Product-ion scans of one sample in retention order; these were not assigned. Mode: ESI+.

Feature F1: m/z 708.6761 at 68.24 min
184.0200 5
185.0956 6
425.4557 7
426.4100 8
448.4592 5
563.6552 11
581.3948 6
585.6108 11
648.6766 6
649.4984 6
663.5259 25
664.5815 5
667.3662 6
668.2450 5
673.5132 12
690.6949 100
691.6371 50
692.5226 18

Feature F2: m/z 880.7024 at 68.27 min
183.9786 100
592.4642 3
594.6074 5
597.5779 4
598.6616 3
681.5305 3
695.6790 3
697.7463 12
739.8616 38
757.6439 6
819.9609 5
820.7205 19
821.6965 94
837.6321 93
862.2651 10
862.9535 10
863.7003 3
871.1432 5

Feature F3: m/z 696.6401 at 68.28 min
309.3098 3
311.2233 100
312.2618 9
397.3633 3
423.4202 3
533.2892 3
535.5789 13
551.5414 3
599.5105 7
636.7889 6
637.4824 3
641.1862 3
653.5352 3
654.5283 4
660.7307 4
678.6556 55
679.5059 69
680.4770 9

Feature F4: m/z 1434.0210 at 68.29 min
828.7148 51
841.7029 38
845.5637 51
871.4739 65
887.1552 52
897.4207 46
899.7910 39
998.1692 36
1048.4581 39
1169.9716 37
1240.9777 43
1358.9907 62
1374.4037 46
1389.1221 49
1399.8799 45
1415.3043 69
1416.3019 100
1418.1277 47

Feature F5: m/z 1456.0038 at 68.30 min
95.0843 4
97.0997 3
109.0994 3
121.0990 2
247.2396 2
256.9550 11
265.2477 6
274.9649 100
577.5093 43
578.5121 2
579.5217 2
603.5349 2
604.5289 4
605.5402 40
851.4721 3
879.4907 3
1262.8734 3
1298.5654 3

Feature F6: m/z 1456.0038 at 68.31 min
577.5620 34
578.5865 5
579.6351 2
603.6945 4
604.6943 6
605.6022 33
833.5005 3
835.5354 2
850.6394 2
851.5265 82
852.5063 11
853.6343 6
861.4954 4
877.5607 9
878.5824 16
879.5397 100
880.5098 3
1191.9865 2

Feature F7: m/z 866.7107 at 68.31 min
91.0530 7
93.0686 8
95.0843 20
97.0999 6
105.0684 6
107.0840 6
109.0997 13
117.0681 5
119.0838 6
121.0994 11
123.1149 6
131.0836 7
133.0992 5
135.1148 8
145.0988 6
146.9795 11
184.0704 100
521.4481 12

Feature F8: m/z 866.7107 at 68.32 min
184.0349 4
521.6086 5
563.5225 4
583.5515 3
592.7729 4
626.4788 3
683.5302 12
781.6473 3
806.6304 10
807.7056 100
808.7914 4
819.8820 3
823.5792 6
837.8055 3
841.1333 3
848.8044 9
849.8069 3
857.8776 4

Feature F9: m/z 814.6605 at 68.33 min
184.0244 95
329.1465 34
349.1411 27
356.0416 27
392.3181 89
475.5399 28
476.4267 59
503.2956 20
531.1484 25
681.9600 30
692.6224 34
712.0383 58
755.8467 61
758.7019 30
795.7554 17
796.8223 100
805.0245 64
810.2638 20

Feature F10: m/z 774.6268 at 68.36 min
184.1046 100
185.1828 5
350.3296 5
414.4068 10
457.4721 15
510.7354 9
523.0717 4
633.3783 7
651.5834 6
711.4874 9
714.8779 25
717.6385 4
732.5916 6
739.7471 10
756.5564 27
757.6661 8
758.7177 19
765.1553 11

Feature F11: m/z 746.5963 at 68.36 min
184.0540 100
185.1170 9
477.5234 3
488.8829 4
489.5461 9
491.5366 8
517.5574 56
518.5494 3
545.6630 22
546.5630 4
573.7295 4
605.7641 4
687.8312 6
703.7212 4
704.6399 4
713.7919 4
728.8413 3
730.8201 6

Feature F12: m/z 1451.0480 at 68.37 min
575.6155 63
576.5084 45
601.6525 18
602.6689 42
848.3323 25
849.5470 89
850.5015 99
851.5024 15
855.7769 25
856.5109 17
873.5509 51
875.5594 61
876.6180 100
877.5131 38
878.6622 17
1334.3121 15
1421.3134 21
1433.3350 31

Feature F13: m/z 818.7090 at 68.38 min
183.9883 67
511.2961 17
535.2343 18
562.5741 54
563.4800 26
567.4456 32
577.8008 20
608.4471 17
672.7145 35
694.7642 100
695.7227 27
758.9558 64
759.6871 68
760.6667 24
776.3386 41
791.0029 30
799.7448 23
800.6478 35

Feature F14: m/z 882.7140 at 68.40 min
184.0455 100
184.9445 20
504.3440 18
597.9287 14
598.5461 14
600.9808 13
626.3556 14
704.6661 20
741.6904 21
770.7045 13
823.7496 99
826.5529 18
838.7693 30
839.6548 55
846.2026 17
854.5026 17
864.8130 94
872.7855 13

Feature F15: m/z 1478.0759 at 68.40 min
91.0531 4
95.0843 6
109.0998 4
117.0684 13
121.0994 4
135.1149 5
256.9550 11
265.2470 7
274.9650 100
278.9377 7
296.9469 4
577.5073 4
601.5100 42
602.5109 4
603.5242 44
605.5388 4
877.4832 4
1297.5186 5

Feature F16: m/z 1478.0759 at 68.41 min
601.5569 33
602.6750 8
603.5494 36
855.5916 5
856.8700 2
857.6433 3
859.5164 4
873.4622 10
874.4441 5
875.5377 99
876.6782 24
877.5201 100
878.3752 4
883.6088 7
899.7137 3
900.5586 4
901.5854 11
1460.5122 2

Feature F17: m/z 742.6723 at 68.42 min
95.0842 3
109.0995 5
146.9799 5
184.0703 100
467.4020 7
468.4055 23
469.4082 21
495.4325 10
496.4364 31
497.4391 37
523.4654 4
524.4664 15
525.4691 21
537.5153 9
552.4942 2
553.5003 4
601.5097 5
683.4862 25

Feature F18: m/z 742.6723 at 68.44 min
183.9900 5
467.4111 16
468.4377 45
469.4019 51
495.5060 25
496.4773 82
497.4542 100
523.4861 12
524.5138 43
525.5082 69
551.5540 3
552.5956 9
553.5429 17
601.5412 10
683.5391 22
684.5267 8
724.6007 6
742.6770 9

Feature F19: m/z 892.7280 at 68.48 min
91.0530 9
93.0686 9
95.0843 18
105.0685 6
107.0841 7
109.0997 11
119.0839 7
121.0994 11
123.1151 6
124.9980 5
131.0836 7
133.0992 6
135.1149 7
145.0991 5
146.9796 10
184.0704 100
283.2588 11
547.4639 8

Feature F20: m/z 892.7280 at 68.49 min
184.0485 8
283.3026 9
293.2812 4
297.2784 5
311.2902 9
547.5239 93
571.5507 4
573.5971 6
593.3795 7
595.5343 8
621.4764 6
647.5940 12
709.7657 17
832.6202 5
833.6694 100
834.7646 5
874.8502 8
875.8533 40

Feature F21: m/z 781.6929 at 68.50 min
181.1614 15
425.6826 17
453.4832 34
459.2073 25
480.4934 22
499.5470 19
525.4838 49
599.6292 16
609.7358 38
637.5708 34
640.9755 19
656.9205 17
657.6372 29
660.2831 16
723.5009 100
739.9321 23
763.9135 51
764.7308 29

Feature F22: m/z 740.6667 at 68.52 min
439.4372 8
467.4913 100
495.4960 95
523.5316 69
524.2699 3
551.5584 49
579.6052 2

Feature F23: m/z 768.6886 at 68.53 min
467.4209 42
468.4371 100
469.4504 90
494.4586 44
495.4544 69
496.4762 47
497.4790 51
521.5208 19
522.5088 70
523.5016 81
549.5493 16
550.5356 50
551.5311 94
578.5959 42
579.5681 82
627.6649 14
709.5216 67
751.7418 63

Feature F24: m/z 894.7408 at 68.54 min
337.2749 1
548.4441 1
595.5114 4
597.4687 35
599.5620 18
601.6946 2
711.6884 2
753.5873 1
767.7856 1
807.7556 1
834.7362 1
835.7151 8
859.7618 5
877.7659 100

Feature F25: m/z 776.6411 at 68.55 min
183.9812 100
185.0715 6
186.1608 2
385.3665 2
480.5147 1
493.4005 1
494.5312 2
519.6675 2
520.6658 5
521.4158 1
522.5228 5
575.5641 4
576.4530 2
591.7020 12
604.6487 2
622.7560 1
652.6954 3
758.8033 8

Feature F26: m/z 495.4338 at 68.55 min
95.0842 100
96.0877 3
97.0999 19
109.0996 68
111.1152 8
121.0993 3
123.1151 27
137.1304 10
151.1459 2
155.1403 3
165.1608 3
183.1711 11
211.2022 7
239.2335 3
327.0730 20
383.1350 40
439.1960 35
495.4296 21

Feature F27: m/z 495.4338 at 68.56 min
109.0955 11
111.1259 4
123.1495 9
125.1258 2
137.1201 8
151.1265 4
183.0935 30
193.1522 3
211.2044 49
221.1963 2
239.1680 36
257.2523 2
267.3209 4
383.1600 3
384.1470 2
439.2405 100
440.2250 18
477.4421 2

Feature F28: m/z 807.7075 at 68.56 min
117.0374 2
120.9645 4
126.9969 2
135.0784 3
145.9956 3
146.9794 34
164.0059 7
184.0702 100
185.0702 2
186.0774 2
194.8924 2
264.2673 3
307.2962 3
603.5232 10
625.5061 24
627.2198 2
644.1595 3
798.9835 2

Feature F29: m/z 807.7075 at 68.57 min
405.2281 20
442.3702 17
489.6549 21
498.5623 28
555.5200 37
569.6223 22
583.5018 22
595.4866 28
625.5952 36
628.8165 21
646.4861 28
749.6365 100
750.7834 42
751.6467 39
752.9028 15
790.5942 41
793.0646 18
799.6191 27

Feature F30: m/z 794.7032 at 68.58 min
95.0842 7
97.1000 3
109.0997 5
121.0994 4
146.9795 7
184.0703 100
493.4198 6
494.4203 15
495.4230 16
522.4512 11
523.4530 13
548.4648 3
549.4732 4
576.4978 5
577.5004 9
604.5323 4
605.5327 8
735.5161 5

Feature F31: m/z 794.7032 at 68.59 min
183.9878 11
493.4568 34
494.4550 100
495.4686 98
521.5109 25
522.5125 65
523.5055 80
547.6437 10
548.5305 19
549.5216 34
551.5294 14
575.5905 9
576.5943 33
577.6361 59
604.6027 24
605.6070 43
735.6154 30
777.7299 72

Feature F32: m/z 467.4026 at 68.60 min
95.0843 98
97.0999 17
99.0793 1
109.0997 48
111.1152 5
123.1151 22
125.1311 2
127.1098 5
137.1304 22
151.1461 2
155.1407 42
165.1613 4
183.1712 9
193.1902 1
211.2021 7
221.2236 2
239.2329 11
467.4019 100

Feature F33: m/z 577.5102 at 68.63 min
93.0688 5
95.0843 49
97.0999 23
107.0841 5
109.0997 36
111.1153 11
121.0995 20
123.1151 19
135.1149 20
137.1305 9
149.1303 10
151.1458 6
163.1457 4
165.1615 5
239.2333 13
247.2384 9
265.2488 20
577.5103 100

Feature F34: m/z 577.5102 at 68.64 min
121.1528 4
135.1131 5
136.9975 5
149.1173 6
151.0928 6
163.0172 5
165.1801 6
221.1467 4
239.1744 49
247.1663 30
265.1608 100
266.1182 10
295.1993 4
303.3487 5
313.3332 22
321.3220 26
322.3604 4
503.5560 11

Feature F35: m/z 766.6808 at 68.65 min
95.0843 35
97.0999 11
109.0997 20
121.0994 8
123.1152 11
135.1149 8
137.1305 10
155.1407 14
239.2332 12
265.2486 15
465.3874 12
467.4022 100
493.4178 91
495.4330 48
521.4479 46
549.4792 43
577.5099 63
605.5414 11

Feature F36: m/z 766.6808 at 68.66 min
439.4050 7
465.4478 14
467.4511 100
468.3961 1
493.4502 63
494.1082 2
495.4599 57
496.1533 1
521.4979 40
523.5242 11
549.5136 44
551.6084 1
577.5109 79
578.2637 1
605.5812 18
749.6714 20

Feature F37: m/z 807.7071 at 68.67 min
381.2224 29
411.0141 58
477.5467 29
505.2086 23
521.7504 13
549.6923 36
592.7598 35
673.5704 47
683.7516 100
697.7961 60
748.3806 15
789.9564 64

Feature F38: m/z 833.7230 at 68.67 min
124.9974 2
184.0704 100
185.0741 24
186.0747 15
323.6783 1
430.4697 1
567.2272 1
756.7073 1

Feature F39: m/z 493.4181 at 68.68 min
93.0686 9
95.0843 98
97.0999 33
107.0840 11
109.0997 48
111.1152 14
121.0994 36
123.1150 19
135.1148 36
137.1304 21
149.1302 17
155.1407 41
163.1458 7
183.1713 10
237.2177 7
247.2381 9
265.2484 15
493.4175 100

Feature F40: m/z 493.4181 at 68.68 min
109.0927 8
121.0701 10
123.1432 8
135.0785 10
149.1116 17
155.0487 35
183.0869 17
209.1121 10
219.2786 7
229.2777 9
237.2821 41
247.2446 14
257.2195 10
265.1655 100
285.2532 7
293.2849 14
321.2801 13
419.4584 9

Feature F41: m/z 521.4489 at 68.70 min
93.0686 10
95.0843 86
97.0999 36
107.0841 12
109.0997 68
111.1152 17
121.0994 43
123.1151 33
135.1148 36
137.1304 16
139.1097 7
149.1302 16
183.1714 15
211.2022 12
219.2071 9
237.2175 12
265.2492 10
521.4472 100

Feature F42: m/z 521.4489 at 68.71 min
109.1341 11
123.1245 14
135.0245 18
137.1444 15
149.0677 11
183.1186 45
209.1081 14
211.1125 61
219.1214 29
237.1488 71
247.1798 17
257.1690 18
265.2122 100
285.2175 53
293.2694 14
313.2684 25
321.2818 16
447.5109 19

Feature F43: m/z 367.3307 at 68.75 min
133.1064 33
145.0624 81
147.0374 92
159.0301 100
161.1099 54
173.1577 36
187.1695 38
213.2174 39
219.2086 90
227.2188 31
233.2629 27
241.2344 81
247.2070 27
255.2487 56
259.2993 41
269.2890 32
301.3163 27
311.3542 39

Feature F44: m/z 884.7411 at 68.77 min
184.0406 67
323.2882 21
492.4817 22
504.4474 23
600.5873 34
601.5778 60
602.6888 52
605.6525 35
629.6671 33
631.6118 26
657.6276 46
824.4585 27
825.6394 22
827.4603 22
852.9000 22
866.1986 27
866.9286 100
867.9664 22

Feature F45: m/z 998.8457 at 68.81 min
313.2588 23
427.3210 5
537.5116 100
555.4816 44
563.6749 12
716.3889 4
729.6139 3
739.5475 5
744.5688 4
747.4917 3
770.6118 6
771.5406 5
938.7755 3
953.8903 3
963.8154 14
980.1057 11
981.0461 12
981.9116 4

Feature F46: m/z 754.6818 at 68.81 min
95.0842 38
97.0999 14
109.0996 31
111.1152 8
123.1150 22
137.1304 9
151.1459 4
179.1764 4
183.1715 5
211.2021 14
239.2331 9
467.4020 13
481.4178 74
495.4328 66
509.4483 100
523.4637 45
537.4789 33
565.5100 5

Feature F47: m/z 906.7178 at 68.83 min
184.0119 100
283.2922 13
592.6591 10
607.4367 9
624.7142 12
649.7870 24
650.7338 9
701.6871 9
723.9196 22
841.2640 9
846.8960 42
847.7189 71
848.5697 10
863.4006 14
888.0760 19
889.1538 22
889.8076 16
897.7352 11

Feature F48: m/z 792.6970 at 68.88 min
465.4276 5
467.4482 15
491.4382 5
493.4112 57
495.5390 100
519.4459 64
521.4496 82
523.5934 29
547.5892 61
549.5656 34
551.5503 8
575.5529 67
577.5942 19
603.5856 17
631.5463 12
757.7384 5
775.2272 16
775.8619 27

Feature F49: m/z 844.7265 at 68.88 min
95.0842 10
109.0997 9
121.0994 7
123.1151 6
135.1149 6
149.1302 4
184.0704 100
185.0740 10
237.2176 5
263.2333 4
545.4477 4
546.4512 8
547.4634 13
548.4673 25
573.4789 12
574.4817 26
576.4985 4
602.5132 7

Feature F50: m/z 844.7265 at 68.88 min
264.9681 24
394.1844 26
533.5130 28
546.6139 24
563.6108 62
574.6416 34
589.6503 100
591.3930 57
593.4013 70
594.3147 48
608.4786 20
635.4667 20
649.4666 34
665.3049 21
787.6395 31
790.6689 18
828.0807 44
828.8567 30

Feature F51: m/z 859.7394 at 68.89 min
104.1055 1
124.9979 3
184.0703 100
185.0739 19
186.0745 13
187.0780 3
719.6764 1

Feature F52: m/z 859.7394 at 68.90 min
184.0897 43
186.0867 16
463.3384 10
575.3765 15
578.5854 10
595.9264 12
597.6593 11
603.5578 31
605.4827 13
618.6885 10
619.6523 19
675.5244 17
706.7838 10
719.7185 100
800.7533 28
825.1366 18
842.8613 38
843.8430 40

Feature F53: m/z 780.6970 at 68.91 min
95.0842 100
97.0998 34
109.0996 74
121.0994 23
123.1151 39
135.1151 25
137.1303 19
146.9792 52
151.1460 12
184.0705 66
185.0748 11
211.2026 9
481.4170 26
507.4360 12
509.4485 21
521.4506 14
535.4612 23
549.4836 12

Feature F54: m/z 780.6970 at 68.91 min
412.3802 12
481.5662 77
493.4820 22
495.4943 14
507.5634 46
509.4886 100
521.5639 51
535.7784 24
549.6505 51
563.6891 14
597.7042 14
619.5409 17
656.6531 47
721.5575 65
746.2144 22
754.9547 16
763.1218 25
763.8408 32

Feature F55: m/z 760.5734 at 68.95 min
183.9832 100
184.8421 2
496.2343 3
503.4335 6
504.4448 5
505.1245 3
518.4615 4
531.5363 8
532.5676 4
545.6138 2
546.5101 2
559.5314 3
560.4482 3
619.7591 2
701.9465 2
741.9222 2
742.7793 5
743.6298 2

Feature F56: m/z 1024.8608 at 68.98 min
313.2682 17
339.2992 29
388.0087 14
390.1234 19
427.4180 31
504.4687 13
563.5684 100
581.5986 49
686.7025 23
742.7035 16
770.6235 20
936.9010 13
964.8831 34
966.0353 21
989.8135 25
1005.9594 38
1007.1534 75
1008.1404 22

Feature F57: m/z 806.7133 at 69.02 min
95.0842 19
109.0996 13
121.0992 6
123.1148 7
135.1148 7
184.0701 100
185.0735 22
186.0743 11
507.4314 42
509.4483 12
521.4466 28
533.4446 6
535.4633 33
547.4633 10
561.4781 22
575.4922 12
589.5077 18
603.5261 6

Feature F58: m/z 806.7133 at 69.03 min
417.3907 13
507.5393 84
509.5052 40
519.5992 25
521.3848 62
535.6074 61
547.6352 35
554.3391 21
561.4690 47
572.6983 14
575.8511 35
589.6708 38
609.7703 15
676.8134 21
682.7754 23
788.5398 14
789.7720 100
797.3726 24

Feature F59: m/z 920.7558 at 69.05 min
337.3488 3
573.5409 12
575.5425 6
597.5692 5
599.5499 60
601.5898 39
603.6708 6
621.5519 16
623.5472 26
625.6195 8
647.5637 5
649.5946 7
737.6748 6
861.8167 20
885.7865 9
902.9387 4
903.8242 100
904.4521 4

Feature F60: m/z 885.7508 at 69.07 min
184.0659 38
295.1140 25
349.3926 52
445.9423 23
585.5975 28
598.5144 24
602.5623 26
603.6265 43
619.6373 57
627.3716 59
630.5790 55
657.0865 27
714.9589 26
826.6340 23
828.9895 65
853.8033 30
867.9344 27
868.9308 100

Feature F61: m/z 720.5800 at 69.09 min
183.9964 100
184.9749 2
368.3068 1
482.5105 2
579.5806 3
594.4437 2
595.4219 2
660.4261 1
702.0249 5
702.7738 13
703.7590 4

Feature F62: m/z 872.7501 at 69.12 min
184.0492 10
545.5897 8
571.4391 3
572.5082 10
573.5281 15
574.5955 12
575.6698 11
576.5149 3
577.6542 8
599.5577 7
600.6050 13
601.5895 22
603.6736 3
617.5736 14
645.5637 8
837.7605 9
854.8866 7
855.7961 100

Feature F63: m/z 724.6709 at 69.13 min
361.2552 29
364.2221 98
425.4764 34
439.3679 11
451.3815 82
453.5087 16
479.5332 21
507.5399 5
535.6155 15
563.5335 51
583.6526 5
664.5262 5
666.5902 9
681.4779 15
682.4542 6
705.8304 31
706.7457 62
707.6639 100

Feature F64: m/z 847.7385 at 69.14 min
91.0531 5
93.0686 10
95.0843 30
96.0876 10
97.0998 9
107.0839 7
109.0996 23
110.1032 9
121.0993 16
122.1027 7
123.1149 9
124.9980 7
135.1151 12
136.1183 5
149.1303 6
184.0703 100
185.0738 18
550.4783 5

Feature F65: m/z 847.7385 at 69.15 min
535.6212 9
547.5964 12
548.6857 14
549.6527 12
550.6406 15
551.5671 10
552.5840 12
563.6412 8
573.6092 6
574.6179 16
575.5248 12
576.6174 17
601.6271 8
602.6638 12
788.8003 5
812.9667 10
829.7502 7
830.7844 100

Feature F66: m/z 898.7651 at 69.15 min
351.3001 7
453.4083 7
465.5699 9
467.4962 13
551.6357 33
571.5555 36
599.6964 13
600.7002 17
601.6172 28
617.4990 39
619.5873 11
643.4907 32
645.5814 23
671.7034 29
708.7969 11
880.9482 15
881.7979 100
882.6655 6

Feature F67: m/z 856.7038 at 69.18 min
184.0039 100
185.0407 1
504.5030 1
535.6615 1
592.4540 4
603.7748 1
673.6952 3
821.2579 1
838.7446 2
839.7245 3

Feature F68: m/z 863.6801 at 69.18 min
197.0479 100
611.6044 12
645.5088 10
653.7244 15
665.7074 11
667.6827 28
671.6162 10
679.7852 20
685.6219 9
713.6024 15
739.6759 21
753.7374 12
767.6345 16
781.6949 29
807.7522 14
831.7429 50
832.7059 28
845.7490 27

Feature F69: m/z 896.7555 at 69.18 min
93.0686 7
95.0843 22
107.0841 6
109.0997 15
121.0994 10
123.1151 11
133.0992 6
135.1148 9
137.1305 5
147.1146 6
149.1302 6
161.1301 6
175.1456 5
184.0704 30
245.2226 6
263.2330 20
337.2694 6
599.4938 100

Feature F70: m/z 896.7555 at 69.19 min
243.0965 4
460.3936 5
550.5567 6
551.6255 10
552.2661 5
564.5028 6
573.4421 6
595.4944 7
597.5990 6
599.5630 62
601.6671 8
617.6627 5
643.3755 7
772.7128 5
836.6512 16
877.2766 6
879.0469 7
879.9036 100

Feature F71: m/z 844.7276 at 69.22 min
93.0685 8
95.0842 25
97.0999 7
107.0841 8
109.0996 19
121.0994 16
123.1150 11
135.1148 16
149.1301 9
184.0703 100
261.2171 11
545.4470 22
547.4633 20
549.4792 38
571.4623 23
573.4792 28
575.4937 13
599.4937 20

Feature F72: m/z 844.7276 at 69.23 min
184.0399 3
495.4940 5
521.5188 6
523.6268 6
545.5314 20
547.5199 13
549.5703 32
571.5696 19
573.5385 30
575.5612 15
577.5787 7
599.5638 15
601.6893 10
603.6578 6
627.6383 3
809.7991 15
827.7628 100
828.7179 1

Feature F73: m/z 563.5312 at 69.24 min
125.1644 3
135.0575 4
197.2492 2
207.1856 3
248.1856 2
251.1927 10
281.3139 18
289.2102 10
297.3150 3
307.3054 18
313.0649 5
339.4119 2
351.3270 3
521.3564 3
535.3416 3
549.2542 2
552.1943 2
563.5392 100

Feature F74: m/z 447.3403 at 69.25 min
85.1095 10
133.0468 4
141.1132 89
163.1401 13
209.2017 6
243.1884 12
254.0289 9
289.2268 100
307.2874 9
319.1009 5
323.3284 9
347.4238 9
365.2478 6
391.4554 7
405.0659 5
429.4826 44
431.0547 32
442.2024 7

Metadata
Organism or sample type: Homo sapiens
Instrument: LTQ Orbitrap Velos
Preparation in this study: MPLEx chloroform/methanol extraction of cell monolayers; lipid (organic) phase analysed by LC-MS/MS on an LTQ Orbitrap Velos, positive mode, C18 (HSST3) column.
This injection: treatment: pandemic H1N1 influenza virus (Cal04); method: lipidomics LC-MS/MS, positive mode, C18 column, LTQ Orbitrap Velos; extract: MPLEx chloroform/methanol, organic phase (lipids); time: 48 h; material: cultured lung cells, lipid extract; strain: Calu-3
Title: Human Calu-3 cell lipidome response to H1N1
